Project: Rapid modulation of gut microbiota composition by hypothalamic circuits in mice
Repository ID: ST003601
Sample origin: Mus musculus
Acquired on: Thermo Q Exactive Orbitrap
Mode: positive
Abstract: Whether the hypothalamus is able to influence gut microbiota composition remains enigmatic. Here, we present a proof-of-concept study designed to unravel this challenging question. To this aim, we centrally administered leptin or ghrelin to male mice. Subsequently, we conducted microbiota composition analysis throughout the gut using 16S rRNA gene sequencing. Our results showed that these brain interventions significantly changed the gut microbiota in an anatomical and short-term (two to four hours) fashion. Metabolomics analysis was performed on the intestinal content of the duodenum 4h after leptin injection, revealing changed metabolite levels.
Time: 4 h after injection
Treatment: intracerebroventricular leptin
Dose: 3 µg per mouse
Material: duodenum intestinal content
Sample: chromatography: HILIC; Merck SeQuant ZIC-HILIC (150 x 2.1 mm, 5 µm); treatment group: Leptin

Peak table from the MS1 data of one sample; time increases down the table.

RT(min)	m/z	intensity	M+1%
2.84	181.1335	4.0e4	-
2.84	111.0917	3.9e4	-
2.89	163.0579	1.5e6	-
2.89	325.2118	8.2e5	16
2.89	290.1165	7.4e5	-
2.89	116.0528	6.7e5	-
2.89	114.0372	6.2e5	-
2.89	661.3549	5.7e5	33
2.89	122.0270	2.9e5	-
2.89	165.0620	2.9e5	-
2.89	203.1026	2.2e5	-
2.89	431.2318	1.6e5	-
2.89	99.0263	1.5e5	-
2.89	86.9895	1.3e5	-
2.89	175.1073	1.2e5	-
2.89	203.0847	8.6e4	-
2.89	122.0601	7.8e4	-
2.89	615.4541	6.0e4	-
2.89	158.1175	4.5e4	-
2.89	103.0947	4.0e4	-
2.95	500.2487	1.7e6	24
2.95	482.2935	8.3e5	35
2.95	675.3339	5.2e5	36
2.95	163.0559	5.0e5	-
2.95	326.1342	2.7e5	-
2.95	252.1090	1.1e5	-
2.95	468.2818	9.6e4	-
2.95	347.1380	9.3e4	-
2.95	528.3169	8.1e4	-
2.95	448.2535	6.7e4	-
2.95	228.1228	6.3e4	-
2.95	199.1805	3.9e4	-
3.00	272.1601	1.2e6	11
3.00	170.1173	8.4e5	-
3.00	210.1487	6.0e5	-
3.00	233.1129	5.5e5	-
3.00	72.0808	5.2e5	7
3.00	371.1920	4.3e5	-
3.00	120.0655	4.1e5	-
3.00	263.0692	4.0e5	-
3.00	343.1971	3.2e5	23
3.00	406.1701	2.8e5	-
3.00	147.0763	2.3e5	-
3.00	215.1025	2.2e5	-
3.00	334.1756	2.1e5	-
3.00	375.1296	1.7e5	-
3.00	360.2126	1.2e5	-
3.00	108.0808	1.1e5	-
3.00	146.1175	8.2e4	-
3.00	192.0323	7.1e4	-
3.00	83.0670	6.4e4	-
3.00	83.0701	4.4e4	-
3.00	107.0603	4.1e4	-
3.00	83.0484	3.5e4	-
3.06	118.0863	1.3e6	-
3.06	326.3777	1.0e6	-
3.06	444.2447	1.7e5	-
3.06	458.2602	1.6e5	-
3.06	126.0549	1.1e5	-
3.06	335.1806	1.1e5	-
3.06	153.1022	4.4e4	-
3.11	83.0580	5.1e5	-
3.11	260.1240	6.7e4	-
3.11	138.0491	5.9e4	-
3.16	83.0632	5.9e5	-
3.16	76.0736	2.7e5	-
3.16	83.0805	2.3e5	-
3.16	83.0638	2.1e5	-
3.16	633.3553	2.0e5	-
3.16	92.0019	1.2e5	-
3.16	141.0658	4.0e4	-
3.22	375.1869	1.7e6	16
3.22	514.2831	1.4e6	27
3.22	496.2719	1.0e6	29
3.22	288.1551	3.3e5	-
3.22	303.1698	3.0e5	-
3.22	616.3291	2.3e5	-
3.22	502.2689	1.7e5	-
3.22	318.1656	6.0e4	-
3.22	154.0612	3.6e4	-
3.27	100.0756	9.6e5	-
3.27	286.1394	1.2e5	-
3.27	372.2319	1.0e5	-
3.27	180.0878	1.0e5	-
3.27	699.3561	9.8e4	-
3.33	515.3145	8.6e5	32
3.33	61.0365	5.9e5	-
3.33	72.0808	5.8e5	-
3.33	103.0632	5.5e5	-
3.33	61.0367	5.1e5	-
3.33	304.1499	4.3e5	18
3.33	560.3359	3.2e5	-
3.33	152.0706	2.8e5	-
3.33	529.2940	1.9e5	-
3.33	252.1590	1.4e5	-
3.33	240.0686	1.0e5	-
3.33	738.5057	7.8e4	-
3.33	242.1384	7.5e4	-
3.33	740.5191	6.2e4	-
3.33	162.0218	5.8e4	-
3.33	165.1023	5.3e4	-
3.33	137.0709	5.0e4	-
3.33	326.3051	4.8e4	-
3.33	132.0655	4.6e4	-
3.38	298.3465	4.0e5	-
3.38	714.5062	3.9e5	36
3.38	742.5373	3.0e5	53
3.38	480.2774	1.7e5	-
3.38	438.3573	1.6e5	-
3.38	228.1956	1.3e5	-
3.38	163.0578	1.2e5	-
3.38	201.0869	1.2e5	-
3.38	282.2787	7.8e4	-
3.38	766.5360	7.6e4	-
3.38	93.0447	5.2e4	-
3.38	182.0812	4.9e4	-
3.38	212.1392	4.8e4	-
3.38	499.2913	4.0e4	-
3.43	170.1174	1.7e6	10
3.43	320.1270	1.0e6	-
3.43	224.0835	8.0e5	-
3.43	698.3533	2.1e5	-
3.43	442.3677	2.0e5	-
3.43	147.0764	1.6e5	-
3.43	401.2028	1.4e5	-
3.43	350.1621	9.0e4	-
3.49	284.3308	1.6e6	-
3.49	240.0356	1.3e6	7
3.49	190.0709	1.1e6	-
3.49	283.1033	7.0e5	-
3.49	220.1001	5.6e5	10
3.49	357.2128	4.9e5	-
3.49	130.0499	4.8e5	-
3.49	486.2333	4.0e5	30
3.49	176.0375	2.7e5	-
3.49	397.2442	2.4e5	-
3.49	210.1487	2.4e5	-
3.49	428.3517	1.9e5	-
3.49	716.5212	1.8e5	43
3.49	382.2946	1.5e5	-
3.49	396.3102	1.4e5	-
3.49	113.0709	1.4e5	-
3.49	700.3359	1.3e5	-
3.49	321.1653	1.3e5	-
3.49	403.2184	4.9e4	-
3.49	406.2946	4.0e4	-
3.54	368.3519	9.9e5	23
3.54	240.1592	5.3e5	-
3.54	104.0528	4.2e5	-
3.54	370.3677	3.4e5	-
3.54	148.0603	2.5e5	-
3.54	134.0269	1.8e5	-
3.54	364.1863	1.4e5	-
3.54	643.3653	1.1e5	-
3.54	232.1807	1.1e5	-
3.54	656.3969	8.7e4	-
3.54	227.1024	8.1e4	-
3.54	427.2547	7.1e4	-
3.54	413.2391	6.8e4	-
3.54	357.1762	6.4e4	-
3.54	383.2285	6.2e4	-
3.54	244.1289	6.0e4	-
3.54	136.1119	6.0e4	-
3.54	171.0763	5.2e4	-
3.54	257.1493	5.2e4	-
3.60	366.3362	1.2e6	-
3.60	325.2271	9.0e5	19
3.60	242.2839	8.2e5	-
3.60	180.1382	6.0e5	10
3.60	228.2684	4.2e5	19
3.60	302.1707	1.6e5	-
3.60	272.1125	1.4e5	-
3.60	486.2918	1.2e5	-
3.60	240.1227	1.0e5	-
3.60	588.2983	9.1e4	-
3.60	373.2077	8.5e4	-
3.60	684.3917	8.2e4	-
3.60	276.1009	6.3e4	-
3.60	169.0688	4.4e4	-
3.65	353.0831	1.8e6	13
3.65	718.5378	5.9e5	45
3.65	140.0706	5.5e5	-
3.65	371.2284	5.5e5	-
3.65	343.1971	5.4e5	-
3.65	83.0578	4.5e5	-
3.65	331.1608	3.7e5	15
3.65	454.2656	3.6e5	19
3.65	148.0482	2.7e5	-
3.65	393.1512	2.1e5	-
3.65	83.0807	2.1e5	-
3.65	358.3310	2.1e5	21
3.65	367.2378	1.4e5	-
3.65	759.4346	1.0e5	-
3.65	348.1873	9.2e4	-
3.65	103.9552	8.7e4	-
3.65	298.1758	6.8e4	-
3.65	96.0574	5.7e4	-
3.65	108.0808	4.9e4	-
3.65	444.2450	4.7e4	-
3.65	105.9534	4.6e4	-
